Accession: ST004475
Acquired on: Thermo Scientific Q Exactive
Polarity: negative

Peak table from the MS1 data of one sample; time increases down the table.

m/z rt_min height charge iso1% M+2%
411.158 1.93 1.8e5 - - -
225.008 1.93 1.8e5 - - -
227.202 1.93 1.7e5 - - -
295.264 1.93 1.7e5 - - -
279.233 1.93 1.7e5 - - -
473.216 1.93 1.6e5 - - -
469.221 1.93 1.6e5 - - -
323.127 1.93 1.6e5 - - -
139.998 1.93 1.5e5 - - -
457.221 1.93 1.5e5 - - -
328.169 1.93 1.5e5 - - -
367.244 1.93 1.4e5 - - -
357.133 1.93 1.4e5 - - -
241.218 1.93 1.4e5 - - -
367.153 1.93 1.3e5 - - -
236.096 1.93 1.2e5 - - -
142.991 1.93 1.1e5 - - -
339.200 1.93 1.1e5 - - -
269.249 1.93 1.0e5 - - -
427.174 1.93 1.0e5 - - -
513.247 1.93 1.0e5 - - -
196.011 1.93 9.8e4 - - -
363.203 1.93 9.7e4 - - -
253.217 1.93 9.0e4 - - -
379.198 1.93 8.0e4 - - -
153.092 1.93 5.1e4 - - -
137.061 1.93 4.9e4 - - -
356.104 1.94 3.2e5 - - -
273.135 1.94 3.2e5 - - -
199.170 1.94 3.2e5 - - -
333.092 1.94 2.9e5 - - -
885.549 1.94 2.9e5 1 53 -
123.057 1.94 2.9e5 - - -
135.012 1.94 2.8e5 - - -
602.346 1.94 2.6e5 - - -
192.049 1.94 2.4e5 - - -
129.020 1.94 2.3e5 - - -
331.176 1.94 2.2e5 - - -
430.390 1.94 2.1e5 - - -
163.077 1.94 2.1e5 - - -
816.575 1.94 2.0e5 1 50 -
253.145 1.94 2.0e5 - - -
480.309 1.94 2.0e5 - - -
299.259 1.94 1.9e5 - - -
171.066 1.94 1.9e5 - - -
243.197 1.94 1.8e5 - - -
184.098 1.94 1.8e5 - - -
578.302 1.94 1.7e5 1 35 -
269.140 1.94 1.6e5 - - -
333.156 1.94 1.6e5 - - -
578.346 1.94 1.6e5 - - -
278.153 1.94 1.6e5 - - -
375.203 1.94 1.5e5 - - -
868.607 1.94 1.4e5 1 46 -
347.171 1.94 1.4e5 - - -
301.166 1.94 1.4e5 - - -
792.531 1.94 1.4e5 - - -
199.134 1.94 1.3e5 - - -
172.040 1.94 1.3e5 - - -
104.021 1.94 1.2e5 - - -
269.176 1.94 1.2e5 - - -
227.165 1.94 1.2e5 - - -
599.320 1.94 1.1e5 - - -
229.145 1.94 1.1e5 - - -
844.563 1.94 1.1e5 - - -
289.129 1.94 1.1e5 - - -
257.140 1.94 1.1e5 - - -
391.198 1.94 1.1e5 - - -
405.213 1.94 1.1e5 - - -
137.072 1.94 1.1e5 - - -
389.218 1.94 1.1e5 - - -
393.045 1.94 1.0e5 - - -
287.150 1.94 1.0e5 - - -
187.134 1.94 1.0e5 - - -
275.150 1.94 9.7e4 - - -
173.118 1.94 9.6e4 - - -
303.145 1.94 9.5e4 - - -
188.035 1.94 9.4e4 - - -
345.192 1.94 9.3e4 - - -
864.575 1.94 9.2e4 - - -
227.129 1.94 9.0e4 - - -
339.122 1.94 8.7e4 - - -
361.187 1.94 8.6e4 - - -
387.203 1.94 8.5e4 - - -
191.020 1.94 8.5e4 - - -
560.330 1.94 8.4e4 - - -
357.192 1.94 8.1e4 - - -
239.129 1.94 7.7e4 - - -
857.518 1.94 7.1e4 - - -
738.508 1.94 7.0e4 - - -
217.108 1.94 6.8e4 - - -
393.213 1.94 6.8e4 - - -
377.218 1.94 6.6e4 - - -
245.139 1.94 6.5e4 - - -
343.176 1.94 5.7e4 - - -
433.245 1.94 5.7e4 - - -
321.156 1.94 4.7e4 - - -
319.176 1.95 3.2e5 1 16 -
816.531 1.95 2.8e5 1 48 29
558.333 1.95 2.6e5 - - -
159.030 1.95 2.5e5 - - -
98.967 1.95 2.5e5 - - -
339.145 1.95 2.3e5 - - -
277.129 1.95 1.9e5 - - -
229.108 1.95 1.8e5 - - -
201.113 1.95 1.6e5 - - -
145.087 1.95 1.5e5 - - -
315.145 1.95 1.5e5 - - -
243.124 1.95 1.5e5 - - -
307.140 1.95 1.4e5 - - -
133.992 1.95 1.4e5 - - -
810.529 1.95 1.4e5 1 59 -
271.119 1.95 1.3e5 - - -
351.166 1.95 1.3e5 - - -
335.171 1.95 1.2e5 - - -
365.182 1.95 1.2e5 - - -
275.114 1.95 1.1e5 - - -
452.278 1.95 1.1e5 - - -
187.061 1.95 1.0e5 - - -
375.035 1.95 1.0e5 - - -
554.302 1.95 9.4e4 - - -
201.077 1.95 9.0e4 - - -
147.066 1.95 8.8e4 - - -
257.103 1.95 8.6e4 - - -
231.087 1.95 8.5e4 - - -
291.145 1.95 8.4e4 - - -
349.187 1.95 8.2e4 - - -
423.224 1.95 8.1e4 - - -
410.201 1.95 8.1e4 - - -
834.528 1.95 7.5e4 - - -
245.103 1.95 7.3e4 - - -
409.208 1.95 7.0e4 - - -
177.077 1.95 6.5e4 - - -
165.056 1.95 6.0e4 - - -
403.234 1.95 5.8e4 - - -
139.077 1.95 5.8e4 - - -
121.073 1.95 5.7e4 - - -
149.061 1.95 5.3e4 - - -
213.113 1.95 5.2e4 - - -
166.051 1.95 4.7e4 - - -
170.082 1.95 4.5e4 - - -
79.957 1.95 4.5e4 - - -
225.113 1.95 4.3e4 - - -
187.098 1.96 3.0e5 - - -
166.835 1.96 1.9e5 - - -
145.051 1.96 1.4e5 - - -
136.991 1.96 9.3e4 - - -
172.098 1.96 7.7e4 - - -
173.045 1.96 6.2e4 - - -
173.829 1.96 5.4e4 - - -
233.103 1.96 5.4e4 - - -
211.098 1.96 4.5e4 - - -
124.991 1.97 1.7e5 - - -
166.835 1.98 2.1e5 - - -
141.071 1.98 1.7e5 - - -
164.838 1.98 1.7e5 - - -
171.832 1.98 1.5e5 - - -
192.067 1.98 1.5e5 - - -
168.832 1.98 7.2e4 - - -
165.041 1.98 5.3e4 - - -
166.027 1.98 5.2e4 - - -
259.816 1.98 5.2e4 - - -
509.123 1.98 3.9e4 - - -
201.802 1.99 2.1e5 - - -
193.816 1.99 1.0e5 - - -
122.037 1.99 9.3e4 - - -
165.837 1.99 5.5e4 - - -
166.836 2.00 1.3e5 - - -
163.840 2.00 5.6e4 - - -
177.860 2.00 4.2e4 - - -
136.893 2.01 4.0e4 - - -
153.869 2.02 1.9e5 - - -
140.964 2.02 1.7e5 - - -
155.866 2.02 1.2e5 - - -
152.884 2.02 6.0e4 - - -
174.861 2.02 3.7e4 - - -
78.959 2.03 3.1e4 - - -
146.966 2.04 5.2e4 - - -
138.860 2.04 4.3e4 - - -
180.860 2.05 6.0e4 - - -
165.041 2.05 5.3e4 - - -
202.026 2.05 4.0e4 - - -
131.014 2.05 3.0e4 - - -
156.912 2.06 7.1e4 - - -
150.887 2.06 5.5e4 - - -
156.998 2.06 3.6e4 - - -
209.949 2.07 1.4e5 1 13 -
197.958 2.07 1.4e5 - - -
119.017 2.07 9.6e4 - - -
330.919 2.07 8.7e4 1 22 46
223.020 2.07 7.3e4 - - -
118.041 2.07 4.3e4 - - -
194.906 2.07 4.2e4 - - -
178.859 2.07 3.9e4 - - -
121.944 2.07 3.8e4 - - -
459.327 2.07 2.9e4 - - -
225.026 2.08 1.3e5 - - -
132.946 2.08 5.1e4 - - -
258.921 2.08 4.8e4 - - -
267.054 2.08 4.3e4 - - -
268.801 2.08 3.2e4 - - -
329.923 2.08 2.8e4 - - -
125.900 2.09 2.1e5 - - -
143.021 2.09 1.2e5 - - -
127.897 2.09 8.0e4 - - -
227.023 2.09 4.4e4 - - -
201.025 2.10 3.0e5 1 7 -
140.963 2.10 1.7e5 - - -
161.842 2.10 4.2e4 - - -
276.978 2.10 3.3e4 - - -
252.942 2.11 2.2e5 - - -
234.976 2.11 5.5e4 - - -
90.019 2.11 3.0e4 - - -
127.997 2.11 2.9e4 - - -
125.899 2.12 1.5e5 - - -
156.866 2.13 3.7e4 - - -
251.945 2.14 5.1e4 - - -
253.942 2.14 3.0e4 - - -
105.961 2.14 3.0e4 - - -
178.051 2.16 3.3e5 1 10 -
175.965 2.16 3.1e4 - - -
176.961 2.17 1.9e5 - - -
464.302 2.17 3.8e4 - - -
141.071 2.19 7.2e4 - - -
71.014 2.20 1.3e5 - - -
199.964 2.20 3.9e4 - - -
175.965 2.21 3.8e4 - - -
140.964 2.22 8.1e4 - - -
208.991 2.22 4.9e4 - - -
207.994 2.22 3.5e4 - - -
202.958 2.22 3.0e4 - - -
189.040 2.26 5.5e4 - - -
164.984 2.27 9.5e4 - - -
92.899 2.29 2.7e4 - - -
146.028 2.32 5.1e4 - - -
135.051 2.35 2.8e4 - - -
92.957 2.35 2.7e4 - - -
286.968 2.38 4.7e4 - - -
168.914 2.39 5.7e4 - - -
170.911 2.39 3.7e4 - - -
285.972 2.39 3.6e4 - - -
152.937 2.42 2.9e4 - - -
148.864 2.43 3.4e4 - - -
365.246 2.44 1.2e5 - - -
326.111 2.44 3.0e4 - - -
302.066 2.45 1.3e5 - - -
355.984 2.45 4.9e4 - - -
241.965 2.45 4.0e4 - - -
166.018 2.46 8.3e4 - - -
116.004 2.46 8.1e4 - - -
304.063 2.46 4.2e4 - - -
302.928 2.46 3.8e4 - - -
198.934 2.46 3.6e4 - - -
208.061 2.46 3.4e4 - - -
178.950 2.46 2.9e4 - - -
74.940 2.47 1.5e5 - - -
125.946 2.47 1.4e5 - - -
464.986 2.47 4.5e4 - - -
222.010 2.47 3.6e4 - - -
328.484 2.48 1.2e5 - - -
330.481 2.48 1.0e5 - - -
248.979 2.48 6.9e4 - - -
331.480 2.48 6.1e4 - - -
250.976 2.48 4.6e4 - - -
169.007 2.48 3.9e4 - - -
237.003 2.48 3.9e4 - - -
357.981 2.48 3.3e4 - - -
89.970 2.49 2.5e5 - - -
118.001 2.49 5.0e4 - - -
354.986 2.49 4.8e4 - - -
91.967 2.49 4.7e4 - - -
246.982 2.49 4.7e4 - - -
171.004 2.49 3.6e4 - - -
144.970 2.51 3.1e5 - - -
123.949 2.51 1.5e5 - - -
329.483 2.51 1.3e5 - - -
242.961 2.51 7.7e4 - - -
106.923 2.51 7.7e4 - - -
108.920 2.51 7.2e4 - - -
301.983 2.51 6.2e4 - - -
327.486 2.51 5.7e4 - - -
303.980 2.51 5.3e4 - - -
356.983 2.51 5.3e4 - - -
102.020 2.51 5.1e4 - - -
127.944 2.51 4.9e4 - - -
224.007 2.51 4.8e4 - - -
183.999 2.51 4.4e4 - - -
182.002 2.51 3.9e4 - - -
367.243 2.51 3.8e4 - - -
460.992 2.51 3.7e4 1 49 -
199.970 2.52 9.0e4 - - -
108.902 2.52 7.8e4 - - -
462.989 2.52 5.4e4 - - -
200.931 2.52 4.7e4 - - -
349.996 2.52 2.8e4 - - -
92.957 2.52 2.8e4 - - -
130.957 2.53 9.5e4 - - -
144.030 2.54 1.4e5 - - -
144.870 2.54 1.1e5 - - -
146.867 2.54 1.0e5 - - -
100.040 2.54 6.4e4 - - -
110.899 2.54 5.3e4 - - -
96.922 2.55 2.1e5 - - -
123.049 2.55 3.5e4 - - -
277.941 2.55 3.3e4 - - -
88.004 2.56 1.7e5 - - -
108.030 2.56 6.3e4 - - -
162.023 2.56 5.0e4 - - -
152.002 2.57 7.8e4 - - -
163.988 2.57 4.7e4 - - -
132.954 2.57 4.1e4 - - -
208.935 2.57 3.5e4 - - -
99.009 2.58 1.4e5 - - -
176.981 2.58 4.8e4 - - -
199.964 2.58 4.1e4 - - -
173.004 2.58 3.5e4 - - -
146.046 2.58 3.0e4 - - -
150.056 2.59 1.5e5 - - -
192.958 2.59 1.4e5 - - -
173.968 2.59 1.4e5 - - -
160.935 2.59 1.4e5 - - -
190.037 2.59 1.3e5 - - -
254.939 2.59 9.3e4 - - -
200.961 2.59 8.3e4 - - -
213.052 2.59 8.2e4 - - -
278.938 2.59 6.6e4 - - -
77.015 2.59 5.4e4 - - -
204.043 2.59 5.1e4 - - -
194.956 2.59 4.3e4 - - -
129.039 2.59 4.0e4 - - -
126.987 2.59 3.6e4 - - -
159.939 2.59 3.5e4 - - -
234.931 2.59 3.4e4 - - -
243.062 2.59 2.9e4 - - -
167.837 2.60 2.1e5 - - -
128.892 2.60 2.0e5 - - -
279.039 2.60 1.2e5 - - -
257.819 2.60 1.0e5 - - -
255.822 2.60 8.6e4 - - -
199.954 2.60 5.8e4 - - -
259.816 2.60 4.1e4 - - -
281.036 2.60 3.6e4 - - -
130.889 2.61 1.9e5 1 14 33
319.140 2.61 7.8e4 - - -
258.921 2.61 4.2e4 - - -
276.932 2.61 4.0e4 - - -
194.906 2.61 3.2e4 - - -
155.046 2.61 3.0e4 - - -
322.077 2.62 1.4e5 - - -
164.838 2.62 1.4e5 - - -
94.965 2.62 1.2e5 - - -
168.832 2.62 6.2e4 - - -
356.915 2.62 3.4e4 - - -
218.965 2.62 3.3e4 - - -
248.973 2.62 3.2e4 - - -
188.955 2.62 2.7e4 - - -
128.999 2.63 3.2e5 - - -
223.029 2.63 2.9e5 - - -
225.026 2.63 2.6e5 - - -
130.996 2.63 2.2e5 - - -
159.905 2.63 1.9e5 - - -
166.835 2.63 1.5e5 - - -
330.919 2.63 1.3e5 1 25 -
166.836 2.63 1.1e5 - - -
307.112 2.63 1.1e5 - - -
150.887 2.63 8.7e4 - - -
112.999 2.63 8.6e4 - - -
97.965 2.63 7.4e4 - - -
191.020 2.63 7.2e4 - - -
152.884 2.63 7.2e4 - - -
122.976 2.63 6.5e4 - - -
189.034 2.63 5.9e4 - - -
276.978 2.63 4.2e4 - - -
321.081 2.63 3.7e4 - - -
154.881 2.63 3.1e4 - - -
132.993 2.63 3.1e4 - - -
76.012 2.63 3.0e4 - - -
112.015 2.63 2.9e4 - - -
246.913 2.63 2.9e4 - - -
117.976 2.63 2.8e4 - - -
325.107 2.63 2.7e4 - - -
126.905 2.64 2.8e5 - - -
169.834 2.64 2.8e5 - - -
244.100 2.64 2.1e5 - - -
228.009 2.64 1.7e5 - - -
124.988 2.64 1.7e5 - - -
112.988 2.64 1.2e5 - - -
111.009 2.64 1.2e5 - - -
186.925 2.64 1.1e5 - - -
158.847 2.64 1.1e5 - - -
79.957 2.64 7.5e4 - - -
145.014 2.64 6.0e4 - - -
119.976 2.64 5.5e4 - - -
243.103 2.64 5.0e4 - - -
319.056 2.64 4.5e4 - - -
138.056 2.64 4.3e4 - - -
261.055 2.64 4.2e4 - - -
317.059 2.64 3.7e4 - - -
165.981 2.64 3.5e4 - - -
195.087 2.64 3.1e4 - - -
